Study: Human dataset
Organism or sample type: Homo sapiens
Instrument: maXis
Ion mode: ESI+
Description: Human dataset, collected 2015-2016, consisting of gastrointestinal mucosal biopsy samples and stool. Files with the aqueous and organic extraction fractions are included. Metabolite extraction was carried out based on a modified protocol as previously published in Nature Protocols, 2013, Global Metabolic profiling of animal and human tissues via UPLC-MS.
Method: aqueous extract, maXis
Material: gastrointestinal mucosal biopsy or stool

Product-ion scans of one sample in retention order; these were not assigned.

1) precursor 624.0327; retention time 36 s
Product m/z    abundance
=============================
622.0283       100
540.0048       13
477.9876       6
393.9696       4
558.0155       4
475.9918       3
455.9849       3
624.0322       3
413.9756       2
331.9521       2

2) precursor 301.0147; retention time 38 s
Product m/z    abundance
=============================
186.0885       100
221.0563       66
185.0804       45
223.0534       25
108.0664       24
107.0592       15
204.0302       14
222.0603       10
169.0604       7
187.0913       6
168.0540       6
219.0423       6
158.0684       5
159.0770       4
206.0286       4
199.0740       4
173.1243       4
130.0828       4

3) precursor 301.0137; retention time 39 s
Product m/z    abundance
=============================
186.0881       100
185.0804       57
221.0566       55
108.0672       27
223.0541       20
204.0296       16
107.0591       11
219.0447       10
222.0570       9
170.0698       9
169.0619       8
187.0913       8
206.0273       7
159.0761       6
220.0483       5
109.0688       5
102.0917       4
168.0544       4

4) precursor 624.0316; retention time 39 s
Product m/z    abundance
=============================
622.0290       100
540.0042       12
477.9885       5
558.0145       5
475.9921       4
393.9681       3
455.9862       3
541.0076       3
624.0335       2
413.9749       2
331.9510       2

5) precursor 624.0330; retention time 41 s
Product m/z    abundance
=============================
622.0286       100
540.0040       13
477.9872       6
558.0141       5
393.9688       4
455.9863       4
475.9919       3
624.0327       3
415.9709       2
413.9749       2

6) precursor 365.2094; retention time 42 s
Product m/z    abundance
=============================
262.1355       100
157.0946       75
147.1095       43
130.0872       36
284.1212       36
185.0920       35
129.1005       34
226.1177       31
185.1602       29
333.1785       27
173.1241       19
315.1594       18
140.0144       17
142.0457       17
169.0932       16
263.1437       15
136.0582       14
313.1933       14

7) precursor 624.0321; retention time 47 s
Product m/z    abundance
=============================
622.0285       100
540.0051       12
477.9888       6
558.0140       5
393.9687       4
455.9848       4
475.9914       3
413.9739       3
415.9704       2
331.9520       2
351.9582       2
624.0309       2

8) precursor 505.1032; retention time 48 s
Product m/z    abundance
=============================
188.0694       100
152.0563       40
221.0576       38
136.0614       31
223.0543       27
146.0595       26
212.0904       21
118.0633       18
186.0875       17
147.0995       17
187.1104       17
197.1390       17
144.0810       16
387.1321       15
203.1316       15
247.1045       15
213.0294       14
315.1700       13

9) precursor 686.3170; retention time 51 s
Product m/z    abundance
=============================
398.2374       100
686.3132       54
244.1648       42
301.1819       39
261.1296       27
399.2441       27
110.0687       21
155.0791       20
136.0642       18
269.1589       17
147.1104       17
569.7931       17
269.1312       16
622.0244       16
195.0125       15
398.2899       15
425.2236       14
623.1346       14

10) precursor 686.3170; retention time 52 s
Product m/z    abundance
=============================
398.2375       100
686.3145       63
399.2393       52
129.1004       25
301.1835       22
226.1511       20
155.0797       20
261.1261       19
401.2331       15
244.1644       15
386.1309       14
595.6705       13
348.0743       13
622.0204       13
472.1203       12
257.1381       12
497.1940       11
241.0672       11

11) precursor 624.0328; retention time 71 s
Product m/z    abundance
=============================
622.0291       100
540.0041       13
477.9875       5
558.0159       4
393.9688       3
475.9926       3
455.9872       3
415.9700       3
541.0068       2
413.9736       2
624.0328       2

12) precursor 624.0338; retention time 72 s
Product m/z    abundance
=============================
622.0283       100
540.0044       14
477.9875       6
558.0165       5
393.9688       4
475.9913       3
455.9857       3
624.0325       3
415.9698       2
413.9754       2
